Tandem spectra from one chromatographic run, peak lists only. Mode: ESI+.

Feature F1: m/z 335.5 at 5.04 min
303.4:100 335.5:78 335.5:27 229.3:17 335.5:11 304.4:11 271.4:8 230.3:8 318.4:5 243.4:5 317.5:5 120.2:4 335.6:4 275.4:4 317.4:3 235.3:3

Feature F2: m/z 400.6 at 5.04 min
367.5:100 367.5:94 385.5:65 349.5:61 339.4:59 321.5:54 173.5:51 349.4:48 385.5:44 321.4:39 289.4:38 275.4:35 307.4:32 86.2:29 103.1:27 275.4:25 331.4:24 335.4:22 353.4:21 289.4:16

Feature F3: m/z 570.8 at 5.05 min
174.3:100 124.2:30 570.8:15 173.5:14 188.3:12 83.1:11 175.3:10 570.8:7 535.7:7 553.7:6 130.2:6 156.3:5 110.2:5 126.2:5 517.7:4 243.4:4 128.2:4 535.7:3 499.6:3 536.7:3 88.2:3 471.6:3 116.2:3 518.7:3 155.2:2 503.7:2

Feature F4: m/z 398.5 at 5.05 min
398.6:100 398.6:66 363.5:50 155.2:49 398.5:47 381.5:46 323.5:45 381.5:34 345.5:33 380.5:31 335.4:31 317.4:31 363.5:30 131.2:28 317.5:27 141.2:26 285.4:12

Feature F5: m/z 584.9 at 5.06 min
124.2:100 188.3:91 173.5:36 83.1:23 584.9:19 189.3:15 156.3:12 584.8:12 170.2:8 130.2:8 125.2:8 549.7:8 584.8:8 531.7:7 243.4:7 125.2:7 184.3:7 550.7:6 567.7:6 531.7:6 567.8:5 186.3:5 556.9:4 454.6:4 90.3:4 471.6:4 75.9:4 99.0:4

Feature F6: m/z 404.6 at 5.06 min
404.6:100 404.6:45 404.6:37 369.5:29 351.5:24 323.4:20 341.5:13 309.4:13 387.5:13 351.5:13 387.5:13 404.5:12 305.4:11 141.2:11 355.5:9 319.4:9 263.4:9

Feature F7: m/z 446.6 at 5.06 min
411.5:100 446.6:72 393.5:67 446.7:61 365.5:48 429.6:37 393.5:37 383.5:36 351.5:33 173.5:31 411.6:30 333.4:29 446.6:26 379.5:25 347.5:24 375.5:23 375.5:22 411.5:17 365.4:14 446.7:11

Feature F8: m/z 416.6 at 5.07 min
381.5:100 416.6:78 399.5:64 335.4:62 363.5:60 239.4:52 381.5:47 353.5:46 416.6:34 317.4:34 303.4:33 363.5:32 416.7:30 173.5:28 275.4:28 321.4:28 367.5:27 381.5:15 331.4:15 85.1:14 353.4:12

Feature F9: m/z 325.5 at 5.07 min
325.5:100 275.4:67 325.5:54 293.4:47 138.2:33 307.4:29 325.5:28 308.4:25 208.3:20 59.1:19 208.2:16 170.2:16 275.4:15 293.4:14 248.3:13 247.4:13 230.3:13 182.2:7

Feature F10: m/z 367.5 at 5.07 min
367.6:100 233.4:21 350.6:11 367.5:8 367.6:4 335.5:4 349.5:4 350.5:3 204.4:3 260.5:3 350.5:3 336.4:2 221.3:2 351.5:2 173.5:2 307.4:2

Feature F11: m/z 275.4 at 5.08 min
86.2:100 146.3:68 84.1:28 258.4:12 275.4:11 275.4:10 130.2:10 184.3:7 198.3:6 212.3:6 69.1:6 257.4:4 275.5:4 275.5:4 275.4:3

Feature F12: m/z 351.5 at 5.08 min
351.5:100 351.5:82 319.4:27 334.5:21 351.6:20 333.5:17 291.4:14 274.4:11 320.4:10 301.4:10 277.4:9 180.3:9 291.5:8 306.4:8 120.2:8 288.4:8

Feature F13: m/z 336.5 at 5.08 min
336.6:100 336.5:17 336.5:11 319.4:7 305.4:6 318.5:5 305.5:4 277.4:3 319.5:3 120.2:3 173.5:3 336.4:2 318.4:2 245.3:2 291.4:2 287.4:2

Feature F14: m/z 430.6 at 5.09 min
395.5:100 377.5:64 349.5:45 413.6:44 144.2:38 395.5:34 367.5:30 430.7:29 430.6:25 367.5:25 317.4:23 335.4:23 331.4:22 381.5:21 359.5:20 430.6:20 363.5:20 377.5:15 381.5:10 335.4:9

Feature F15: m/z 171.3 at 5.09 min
135.2:100 153.2:88 93.2:87 107.2:61 95.1:44 111.2:36 79.1:30 83.2:29 55.1:15 67.1:14 55.1:14 91.1:12 117.2:10 83.1:9 71.1:8 125.2:8 109.2:6

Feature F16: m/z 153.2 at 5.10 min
135.2:100 93.2:98 153.2:67 107.2:66 95.1:54 79.1:40 67.1:27 111.2:22 91.1:19 55.1:17 83.2:15 55.1:11 71.1:9 117.2:9 125.2:8 83.1:7 109.2:7

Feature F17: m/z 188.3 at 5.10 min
153.2:100 135.2:61 171.3:44 93.2:34 107.2:25 111.2:14 95.1:13 83.2:9 79.1:8 117.2:4 55.1:4 125.2:3 128.2:3 67.1:3 91.1:2 55.1:2

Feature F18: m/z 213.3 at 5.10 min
99.1:100 91.1:57 177.3:49 95.1:37 149.2:29 195.3:27 71.1:25 135.2:24 131.2:19 93.2:11 213.3:8 107.2:7 159.2:6 97.2:6 117.2:5 105.2:4 81.1:3 55.1:2

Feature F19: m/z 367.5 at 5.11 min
367.6:100 367.5:17 233.4:16 367.6:10 350.5:9 335.5:8 350.6:8 349.5:8 333.5:4 351.5:4 336.4:4 173.5:4 307.4:4 335.5:4 350.5:3 321.5:3 327.4:2 177.2:2

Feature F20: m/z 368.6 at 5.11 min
368.6:100 350.6:51 368.5:27 351.5:20 204.4:18 333.5:17 260.5:14 337.5:13 327.4:6 231.3:6

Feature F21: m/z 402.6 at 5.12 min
103.1:100 89.1:65 385.6:58 133.2:51 87.1:30 402.6:24 402.6:24 367.5:21 177.3:17 349.5:15 131.2:15 147.2:13 367.5:13 385.5:12 402.6:11 235.4:10 303.4:9 289.4:5 335.4:4

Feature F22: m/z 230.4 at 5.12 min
195.3:100 99.1:95 177.3:94 230.3:92 213.3:86 230.4:54 149.2:50 91.1:49 95.1:48 198.3:48 135.2:25 131.2:22 170.3:21 230.4:20 93.2:16 173.5:14 55.1:7 85.1:5 199.2:5

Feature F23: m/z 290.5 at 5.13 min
290.5:100 290.5:28 84.2:22 144.2:13 290.4:13 169.3:11 230.4:9 127.2:5 290.4:5 101.2:5 147.2:4 245.4:4 227.4:4 158.3:3 111.2:3 173.5:3 115.2:2

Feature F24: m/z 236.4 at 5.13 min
236.4:100 218.4:27 236.4:12 204.3:10 176.3:6 114.2:4 236.4:4 152.3:3 208.4:3 105.2:2 194.3:2 190.3:2 96.2:2 119.2:2 95.2:2 122.2:1

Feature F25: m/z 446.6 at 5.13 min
446.7:100 411.5:63 446.6:51 393.5:47 365.5:38 411.6:36 393.5:33 283.5:26 347.5:24 429.6:24 379.5:23 361.4:23 383.5:22 351.5:22 446.7:21 429.6:21 347.5:20 333.4:19

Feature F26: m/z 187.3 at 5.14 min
127.2:100 95.1:34 172.3:34 187.3:32 109.2:28 81.2:27 155.2:18 85.1:18 137.2:8 88.1:6 171.3:5 169.3:5 79.1:5 111.2:4 83.1:4 187.3:4 67.1:4 127.2:3

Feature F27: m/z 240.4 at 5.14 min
59.1:100 103.2:89 223.4:14 147.2:14 240.3:4 208.3:4 89.1:3 240.4:3 133.2:2 173.5:2

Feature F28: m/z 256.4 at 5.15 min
256.4:100 256.4:91 256.3:64 196.3:48 224.3:48 238.3:31 124.2:21 210.3:17 95.1:17 164.2:17 182.3:15 146.8:8

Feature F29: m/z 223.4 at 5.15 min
59.1:100 103.2:38 114.1:23 223.4:16 223.4:13 205.3:13 132.1:12 223.3:11 142.1:11 160.1:10 223.3:7 163.2:7 135.2:6 164.2:6 93.2:5 121.2:5 191.3:4 155.1:4 156.1:4 163.3:4 182.3:4 223.4:4 183.2:3 163.2:3 178.1:2 73.0:2 85.1:2

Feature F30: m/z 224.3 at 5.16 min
224.4:100 224.4:40 114.1:25 224.4:17 93.2:15 165.2:14 142.1:13 206.3:8 79.1:8 160.1:7 121.2:7 178.3:5 224.3:5 164.2:5 192.3:4 59.1:4 132.1:4 164.3:4 173.5:3 58.1:3 98.1:3 57.0:2 156.1:2 91.0:2 73.0:2 138.1:1 155.1:1 201.2:1

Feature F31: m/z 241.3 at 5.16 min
59.1:100 103.2:64 104.2:26 241.4:19 181.3:19 223.4:19 60.1:18 135.2:13 224.4:10 107.2:9 121.2:9 241.4:9 167.2:8 241.3:8 209.3:8 195.3:7 55.1:5 160.1:4 146.8:4 241.3:4

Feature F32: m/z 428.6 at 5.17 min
393.5:100 411.5:80 393.5:59 375.5:56 428.6:52 347.5:48 365.5:39 411.6:38 375.5:37 231.4:33 333.4:29 428.6:29 301.4:24 347.5:24 329.5:24 410.6:24 169.2:14 319.4:13 343.4:13

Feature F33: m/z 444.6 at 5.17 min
411.5:100 393.5:74 365.5:48 429.6:41 383.5:37 411.6:35 379.5:34 351.5:33 347.5:33 333.4:31 173.5:31 393.5:30 429.6:26 397.5:25 361.4:23 305.4:21 411.5:12 319.4:12

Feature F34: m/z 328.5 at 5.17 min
117.2:100 311.5:23 89.1:23 59.1:18 133.2:14 328.5:14 161.2:7 177.3:6 328.5:4 328.5:4 118.2:3 328.5:3 87.1:3 254.4:2 223.3:2 312.5:2 103.1:2

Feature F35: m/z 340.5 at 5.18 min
340.5:100 340.5:95 88.1:35 340.5:26 203.3:20 322.6:18 340.6:16 266.4:16 308.4:15 139.2:15 322.4:14 280.4:14 322.5:12 189.3:12 305.4:11 324.5:10 323.4:10

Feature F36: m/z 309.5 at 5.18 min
120.2:100 309.5:83 309.5:63 162.2:46 249.4:25 292.4:24 102.2:23 277.4:21 277.4:21 309.5:16 291.4:12 59.1:12 291.5:10 250.4:9 232.3:8 264.4:7

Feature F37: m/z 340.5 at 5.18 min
340.5:100 340.5:83 340.5:26 88.1:25 203.3:17 322.4:15 266.4:15 340.6:15 308.4:13 322.6:12 175.3:11 323.5:11 280.4:11 277.4:10 173.5:10 305.4:9 139.2:7

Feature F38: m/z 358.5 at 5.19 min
358.6:100 89.1:26 323.4:16 133.2:15 136.2:14 341.6:13 295.4:9 341.5:9 196.3:7 277.4:7 305.4:6 323.5:6 305.4:6 173.5:6 179.2:6 358.5:5 178.2:3

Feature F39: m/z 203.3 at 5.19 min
203.3:100 161.2:18 203.4:5 160.2:5 203.3:5 203.3:4 111.2:3 171.2:3 125.2:3 111.2:2 160.2:2 188.3:2 145.2:2 97.2:2 55.1:2 169.3:2 146.9:1 146.8:1 121.2:1 143.2:1 98.9:1

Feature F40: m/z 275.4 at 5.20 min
86.2:100 146.3:78 84.1:32 275.4:15 258.4:15 275.4:9 175.3:9 130.2:9 212.3:8 257.4:6 198.3:6 184.3:5 142.2:2 169.3:2

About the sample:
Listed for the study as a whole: Synechococcus, environmental samples
Instrument: Orbitrap ID-X
Extract: PPL solid-phase extraction
Method: Orbitrap ID-X, positive mode, MS2
Project: DOM Interlab-LCMS 2021 - lab13
